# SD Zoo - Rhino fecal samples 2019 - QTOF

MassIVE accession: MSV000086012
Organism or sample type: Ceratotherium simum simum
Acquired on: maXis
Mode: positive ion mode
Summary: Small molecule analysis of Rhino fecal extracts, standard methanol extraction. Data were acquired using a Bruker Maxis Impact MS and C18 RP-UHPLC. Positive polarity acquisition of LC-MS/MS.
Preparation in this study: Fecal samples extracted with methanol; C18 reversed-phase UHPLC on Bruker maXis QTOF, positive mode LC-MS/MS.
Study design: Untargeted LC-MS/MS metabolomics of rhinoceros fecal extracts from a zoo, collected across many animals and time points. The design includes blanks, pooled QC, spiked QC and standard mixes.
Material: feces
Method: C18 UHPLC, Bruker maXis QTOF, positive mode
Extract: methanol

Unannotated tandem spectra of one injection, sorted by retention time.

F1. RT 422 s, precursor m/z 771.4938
181.087 ... 1; 195.106 ... 1; 323.152 ... 1; 385.183 ... 1; 769.470 ... 2; 771.494 ... 100

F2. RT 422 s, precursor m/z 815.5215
237.112 ... 1; 311.146 ... 1; 443.224 ... 2; 815.521 ... 100

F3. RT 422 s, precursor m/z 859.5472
197.078 ... 3; 253.151 ... 3; 339.146 ... 3; 369.188 ... 3; 385.190 ... 3; 859.549 ... 100

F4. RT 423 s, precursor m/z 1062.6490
311.149 ... 2; 539.811 ... 2; 1062.645 ... 100

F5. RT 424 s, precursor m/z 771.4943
107.086 ... 3; 267.125 ... 4; 367.264 ... 4; 444.202 ... 4; 539.786 ... 3; 771.494 ... 100

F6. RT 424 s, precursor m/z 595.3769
111.082 ... 4; 123.118 ... 4; 165.088 ... 3; 197.078 ... 4; 385.188 ... 2; 423.253 ... 4; 439.174 ... 3; 562.348 ... 3; 565.251 ... 3; 592.831 ... 3;
593.380 ... 2; 593.414 ... 3; 595.383 ... 100

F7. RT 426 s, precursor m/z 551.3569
119.089 ... 5; 123.042 ... 5; 181.084 ... 7; 193.085 ... 4; 209.079 ... 6; 267.120 ... 5; 335.180 ... 5; 423.189 ... 4; 439.245 ... 5; 479.272 ... 7;
522.233 ... 19; 523.242 ... 9; 549.232 ... 4; 549.369 ... 14; 549.417 ... 5; 551.361 ... 100

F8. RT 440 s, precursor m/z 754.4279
105.070 ... 11; 123.041 ... 5; 237.108 ... 5; 251.144 ... 5; 255.157 ... 4; 287.150 ... 6; 293.139 ... 4; 295.153 ... 4; 296.161 ... 4; 321.137 ... 4;
321.242 ... 8; 323.157 ... 4; 337.131 ... 4; 343.228 ... 9; 351.152 ... 4; 367.175 ... 4; 385.187 ... 8; 457.289 ... 4; 717.483 ... 5; 751.414 ... 8;
751.526 ... 8; 752.482 ... 4; 754.424 ... 100

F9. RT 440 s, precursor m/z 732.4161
105.072 ... 6; 199.095 ... 4; 211.096 ... 3; 253.105 ... 3; 271.154 ... 4; 343.225 ... 4; 377.235 ... 3; 385.186 ... 4; 479.262 ... 3; 515.781 ... 2;
730.463 ... 4; 732.412 ... 100

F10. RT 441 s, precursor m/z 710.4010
89.060 ... 2; 105.069 ... 11; 123.040 ... 2; 133.084 ... 3; 155.068 ... 3; 166.090 ... 2; 197.079 ... 2; 209.077 ... 2; 219.139 ... 2; 225.123 ... 4;
237.112 ... 3; 271.156 ... 2; 331.178 ... 2; 343.223 ... 4; 375.199 ... 3; 381.195 ... 2; 413.188 ... 3; 415.198 ... 2; 419.227 ... 2; 441.239 ... 3;
485.781 ... 2; 493.770 ... 2; 671.388 ... 2; 707.456 ... 3; 707.504 ... 7; 708.416 ... 2; 708.476 ... 3; 710.398 ... 100

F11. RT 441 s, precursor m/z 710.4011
105.069 ... 11; 111.041 ... 2; 121.066 ... 3; 121.099 ... 2; 133.085 ... 3; 177.015 ... 2; 181.084 ... 3; 221.118 ... 2; 243.126 ... 2; 251.141 ... 3;
252.147 ... 2; 271.153 ... 2; 287.157 ... 2; 295.155 ... 2; 331.180 ... 2; 343.230 ... 2; 375.226 ... 2; 381.183 ... 2; 385.180 ... 2; 409.226 ... 2;
427.228 ... 2; 427.725 ... 2; 485.278 ... 3; 523.286 ... 2; 707.511 ... 5; 708.396 ... 3; 708.491 ... 2; 710.398 ... 100

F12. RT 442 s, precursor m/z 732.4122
89.058 ... 2; 105.069 ... 12; 123.043 ... 4; 133.090 ... 3; 181.089 ... 2; 211.098 ... 2; 237.112 ... 4; 239.134 ... 3; 343.221 ... 3; 353.201 ... 3;
375.153 ... 3; 463.252 ... 4; 507.284 ... 4; 666.370 ... 3; 729.406 ... 3; 729.552 ... 2; 730.398 ... 2; 730.486 ... 2; 732.411 ... 100

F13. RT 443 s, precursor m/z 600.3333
95.084 ... 3; 105.070 ... 26; 106.075 ... 5; 123.040 ... 2; 133.085 ... 2; 155.066 ... 2; 221.116 ... 3; 225.128 ... 3; 235.130 ... 2; 237.114 ... 3;
253.144 ... 2; 271.151 ... 6; 287.144 ... 2; 313.140 ... 2; 315.182 ... 2; 335.147 ... 2; 391.203 ... 3; 397.218 ... 3; 419.229 ... 4; 428.220 ... 3;
463.258 ... 4; 523.277 ... 3; 555.304 ... 12; 556.303 ... 4; 597.317 ... 4; 597.397 ... 2; 598.388 ... 4; 600.332 ... 100

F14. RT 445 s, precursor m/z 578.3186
105.070 ... 33; 106.072 ... 3; 133.085 ... 2; 181.085 ... 3; 183.104 ... 2; 199.094 ... 3; 209.081 ... 2; 215.095 ... 2; 243.120 ... 3; 269.159 ... 2;
271.153 ... 5; 276.126 ... 2; 287.153 ... 3; 347.174 ... 2; 353.194 ... 2; 376.205 ... 2; 391.196 ... 3; 428.214 ... 3; 435.228 ... 3; 507.283 ... 4;
526.292 ... 2; 526.783 ... 2; 575.312 ... 2; 575.370 ... 2; 575.422 ... 3; 576.365 ... 3; 576.432 ... 2; 578.319 ... 100

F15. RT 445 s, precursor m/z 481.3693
95.086 ... 6; 105.071 ... 5; 123.015 ... 5; 155.010 ... 5; 179.069 ... 6; 235.131 ... 6; 265.107 ... 4; 295.156 ... 4; 309.166 ... 7; 481.370 ... 100

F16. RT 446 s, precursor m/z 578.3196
105.070 ... 25; 106.071 ... 2; 121.064 ... 2; 131.084 ... 2; 133.084 ... 3; 155.068 ... 2; 171.065 ... 2; 199.096 ... 3; 215.090 ... 2; 223.097 ... 2;
225.130 ... 2; 243.126 ... 5; 251.144 ... 2; 271.153 ... 4; 273.134 ... 2; 287.149 ... 6; 315.182 ... 2; 331.176 ... 2; 375.205 ... 3; 419.228 ... 3;
428.217 ... 3; 463.260 ... 3; 479.251 ... 2; 507.289 ... 3; 575.414 ... 5; 576.309 ... 2; 576.374 ... 2; 578.320 ... 100

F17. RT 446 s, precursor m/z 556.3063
105.069 ... 27; 106.073 ... 3; 137.059 ... 4; 155.070 ... 6; 199.091 ... 4; 214.120 ... 3; 225.127 ... 3; 232.095 ... 3; 243.124 ... 6; 246.110 ... 3;
267.123 ... 3; 271.153 ... 4; 277.143 ... 3; 287.149 ... 8; 295.154 ... 4; 301.164 ... 3; 331.175 ... 5; 375.196 ... 3; 391.197 ... 3; 413.189 ... 4;
419.228 ... 4; 428.219 ... 3; 463.253 ... 4; 551.306 ... 3; 553.802 ... 4; 554.295 ... 7; 554.355 ... 17; 556.306 ... 100

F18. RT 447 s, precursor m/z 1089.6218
330.197 ... 1; 1085.733 ... 2; 1089.621 ... 100

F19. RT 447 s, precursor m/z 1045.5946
311.152 ... 1; 739.555 ... 1; 1041.647 ... 1; 1042.663 ... 1; 1042.708 ... 1; 1045.597 ... 100

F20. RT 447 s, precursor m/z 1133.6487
353.168 ... 3; 1133.647 ... 100

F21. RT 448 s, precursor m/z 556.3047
105.070 ... 31; 121.100 ... 4; 123.040 ... 6; 137.056 ... 3; 155.068 ... 4; 199.094 ... 3; 202.087 ... 3; 271.159 ... 7; 287.149 ... 8; 295.153 ... 3;
309.132 ... 3; 315.182 ... 4; 331.178 ... 6; 347.177 ... 3; 375.205 ... 9; 391.193 ... 4; 413.190 ... 4; 419.217 ... 3; 428.219 ... 4; 479.252 ... 6;
497.256 ... 3; 507.276 ... 4; 551.313 ... 4; 553.292 ... 8; 553.400 ... 5; 554.294 ... 6; 554.357 ... 10; 556.304 ... 100

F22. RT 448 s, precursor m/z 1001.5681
105.070 ... 1; 123.040 ... 1; 133.085 ... 1; 178.116 ... 1; 269.154 ... 1; 329.197 ... 1; 999.602 ... 1; 1001.571 ... 100

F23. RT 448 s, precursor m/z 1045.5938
251.134 ... 1; 329.194 ... 1; 1042.707 ... 1; 1045.596 ... 100

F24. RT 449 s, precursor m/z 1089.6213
1089.625 ... 100

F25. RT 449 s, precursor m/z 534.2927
103.058 ... 7; 105.071 ... 42; 106.076 ... 7; 123.041 ... 11; 179.072 ... 7; 197.080 ... 6; 207.100 ... 7; 237.108 ... 10; 271.152 ... 6; 287.152 ... 10;
419.235 ... 6; 422.245 ... 7; 440.226 ... 6; 464.224 ... 21; 478.240 ... 6; 479.247 ... 6; 507.274 ... 8; 509.271 ... 8; 523.274 ... 7; 531.281 ... 6;
531.391 ... 100; 532.397 ... 34; 534.289 ... 99

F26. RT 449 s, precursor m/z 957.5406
123.043 ... 1; 171.066 ... 1; 177.091 ... 1; 227.126 ... 1; 311.168 ... 1; 427.199 ... 1; 957.540 ... 100

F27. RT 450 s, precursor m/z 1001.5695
229.103 ... 1; 330.195 ... 1; 999.624 ... 1; 1001.568 ... 100

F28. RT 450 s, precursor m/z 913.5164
133.084 ... 1; 137.057 ... 1; 197.079 ... 1; 909.562 ... 1; 913.515 ... 100

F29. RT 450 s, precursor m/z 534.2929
105.070 ... 4; 123.044 ... 4; 195.105 ... 4; 262.123 ... 3; 464.221 ... 12; 474.247 ... 3; 531.392 ... 100; 532.394 ... 49; 534.287 ... 19

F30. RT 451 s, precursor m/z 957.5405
133.085 ... 1; 288.168 ... 1; 343.174 ... 1; 369.175 ... 1; 373.226 ... 1; 437.230 ... 1; 954.601 ... 1; 957.542 ... 100

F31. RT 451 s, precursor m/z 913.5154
165.086 ... 1; 199.097 ... 1; 479.285 ... 1; 731.352 ... 1; 913.516 ... 100

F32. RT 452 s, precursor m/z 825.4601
111.041 ... 1; 183.101 ... 1; 195.101 ... 2; 199.092 ... 1; 209.084 ... 1; 215.089 ... 2; 375.202 ... 1; 823.413 ... 2; 825.461 ... 100

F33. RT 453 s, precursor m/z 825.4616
123.042 ... 2; 200.101 ... 2; 211.098 ... 1; 297.127 ... 1; 350.951 ... 1; 391.194 ... 1; 479.355 ... 1; 825.463 ... 100

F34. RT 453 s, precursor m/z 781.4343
195.033 ... 2; 237.108 ... 2; 243.118 ... 2; 309.167 ... 2; 331.175 ... 2; 781.433 ... 100

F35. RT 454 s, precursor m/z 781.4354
127.038 ... 2; 155.067 ... 1; 171.061 ... 1; 211.093 ... 1; 243.114 ... 2; 778.539 ... 2; 779.524 ... 2; 781.435 ... 100

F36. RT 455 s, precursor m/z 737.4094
170.094 ... 2; 171.061 ... 2; 186.088 ... 3; 199.095 ... 3; 203.033 ... 2; 211.095 ... 3; 279.125 ... 3; 287.148 ... 4; 377.157 ... 2; 735.494 ... 7;
737.407 ... 100

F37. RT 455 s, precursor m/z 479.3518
85.064 ... 4; 123.042 ... 5; 183.069 ... 4; 195.103 ... 4; 221.077 ... 4; 235.133 ... 3; 421.237 ... 4; 479.356 ... 100

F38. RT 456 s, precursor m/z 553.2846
109.100 ... 4; 123.040 ... 5; 137.057 ... 4; 178.098 ... 4; 209.079 ... 4; 213.015 ... 3; 235.133 ... 5; 237.111 ... 6; 293.141 ... 4; 311.146 ... 4;
349.233 ... 4; 351.184 ... 4; 435.222 ... 3; 462.250 ... 7; 464.242 ... 6; 465.236 ... 3; 479.288 ... 6; 480.265 ... 3; 509.250 ... 6; 525.300 ... 6;
535.272 ... 11; 536.283 ... 6; 550.631 ... 5; 551.269 ... 43; 551.388 ... 9; 551.633 ... 3; 553.284 ... 100

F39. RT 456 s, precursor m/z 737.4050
127.039 ... 4; 195.100 ... 4; 199.094 ... 6; 251.119 ... 5; 339.143 ... 4; 381.189 ... 4; 445.251 ... 4; 735.481 ... 6; 737.411 ... 100

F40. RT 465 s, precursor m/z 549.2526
123.043 ... 3; 195.100 ... 4; 323.148 ... 3; 375.174 ... 6; 421.250 ... 3; 422.240 ... 4; 433.205 ... 4; 451.223 ... 3; 463.258 ... 4; 475.218 ... 4;
477.227 ... 3; 478.240 ... 20; 479.244 ... 9; 491.256 ... 2; 492.264 ... 3; 493.261 ... 9; 494.276 ... 3; 521.211 ... 3; 521.259 ... 32; 522.263 ... 13;
523.276 ... 16; 524.258 ... 3; 525.289 ... 3; 533.260 ... 8; 535.271 ... 9; 547.346 ... 3; 547.420 ... 3; 549.254 ... 100

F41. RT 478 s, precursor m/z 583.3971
123.043 ... 4; 197.081 ... 3; 233.115 ... 4; 237.115 ... 4; 253.102 ... 4; 295.123 ... 4; 295.153 ... 6; 351.179 ... 4; 455.225 ... 4; 581.357 ... 7;
583.397 ... 100

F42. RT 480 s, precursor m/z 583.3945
123.042 ... 12; 163.072 ... 8; 197.078 ... 5; 205.083 ... 4; 209.082 ... 7; 235.134 ... 5; 267.119 ... 5; 325.223 ... 4; 397.188 ... 4; 519.262 ... 12;
520.259 ... 6; 530.262 ... 5; 581.296 ... 5; 581.335 ... 4; 583.395 ... 100

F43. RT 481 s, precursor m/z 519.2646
107.085 ... 2; 123.042 ... 4; 197.082 ... 2; 255.122 ... 3; 277.143 ... 2; 307.126 ... 2; 363.175 ... 9; 433.239 ... 2; 447.232 ... 3; 462.252 ... 4;
493.254 ... 3; 517.358 ... 2; 517.391 ... 2; 519.265 ... 100

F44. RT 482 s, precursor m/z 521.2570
251.126 ... 2; 433.208 ... 2; 449.276 ... 4; 462.240 ... 5; 463.247 ... 3; 492.217 ... 2; 493.263 ... 3; 519.264 ... 54; 521.258 ... 100

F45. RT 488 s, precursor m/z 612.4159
117.090 ... 4; 123.042 ... 6; 137.055 ... 4; 237.110 ... 4; 295.153 ... 7; 311.148 ... 7; 409.208 ... 4; 610.281 ... 3; 610.421 ... 5; 612.416 ... 100

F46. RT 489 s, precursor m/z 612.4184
123.041 ... 5; 123.115 ... 3; 177.093 ... 4; 181.085 ... 7; 195.100 ... 3; 209.078 ... 3; 221.119 ... 3; 237.108 ... 4; 295.152 ... 4; 309.131 ... 6;
311.145 ... 4; 321.138 ... 3; 323.143 ... 4; 539.247 ... 3; 609.278 ... 4; 612.418 ... 100

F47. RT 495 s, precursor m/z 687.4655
112.079 ... 6; 123.042 ... 12; 128.015 ... 5; 139.075 ... 9; 146.027 ... 16; 156.101 ... 8; 174.116 ... 8; 181.087 ... 6; 251.125 ... 6; 265.099 ... 6;
283.112 ... 47; 284.115 ... 8; 301.123 ... 100; 302.125 ... 12; 303.122 ... 10; 319.134 ... 42; 320.137 ... 6; 323.147 ... 5; 385.185 ... 5; 443.225 ... 18;
461.229 ... 24; 462.233 ... 8; 527.355 ... 6; 684.434 ... 5; 684.936 ... 5; 685.385 ... 5; 685.460 ... 8; 687.459 ... 10

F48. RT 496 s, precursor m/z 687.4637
123.040 ... 7; 145.044 ... 7; 146.027 ... 9; 156.103 ... 5; 174.114 ... 7; 191.069 ... 5; 237.107 ... 7; 251.125 ... 6; 265.101 ... 5; 277.142 ... 5;
283.113 ... 39; 284.120 ... 4; 301.124 ... 100; 302.126 ... 12; 303.117 ... 6; 309.129 ... 6; 311.150 ... 5; 319.135 ... 19; 320.140 ... 6; 329.157 ... 5;
343.171 ... 5; 443.219 ... 14; 461.233 ... 6; 462.229 ... 5; 684.439 ... 11; 684.939 ... 6; 685.451 ... 15; 685.964 ... 6

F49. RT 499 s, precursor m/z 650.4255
123.040 ... 6; 133.086 ... 2; 137.055 ... 4; 171.063 ... 2; 181.088 ... 3; 197.082 ... 2; 237.106 ... 3; 269.130 ... 3; 295.154 ... 3; 311.152 ... 2;
323.145 ... 2; 329.165 ... 3; 333.190 ... 2; 351.184 ... 4; 612.413 ... 3; 612.917 ... 3; 647.424 ... 6; 647.477 ... 5; 648.394 ... 3; 648.432 ... 11;
650.424 ... 100

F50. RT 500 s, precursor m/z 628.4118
117.090 ... 3; 123.043 ... 3; 133.088 ... 2; 137.055 ... 1; 164.082 ... 1; 179.067 ... 2; 179.108 ... 2; 181.082 ... 3; 183.066 ... 1; 193.084 ... 2;
197.077 ... 3; 209.076 ... 1; 221.113 ... 1; 223.095 ... 1; 237.109 ... 3; 253.139 ... 2; 267.121 ... 1; 293.138 ... 1; 309.171 ... 2; 311.147 ... 2;
313.125 ... 1; 339.175 ... 2; 353.237 ... 2; 365.183 ... 1; 377.224 ... 1; 625.048 ... 2; 625.392 ... 3; 628.410 ... 100

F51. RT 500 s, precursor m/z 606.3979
123.041 ... 2; 123.080 ... 2; 137.091 ... 1; 175.034 ... 1; 193.081 ... 2; 209.081 ... 3; 237.111 ... 1; 237.149 ... 1; 251.122 ... 1; 267.123 ... 1;
269.136 ... 1; 293.140 ... 1; 329.159 ... 1; 351.181 ... 1; 387.179 ... 1; 475.197 ... 1; 603.447 ... 5; 604.393 ... 1; 606.397 ... 100
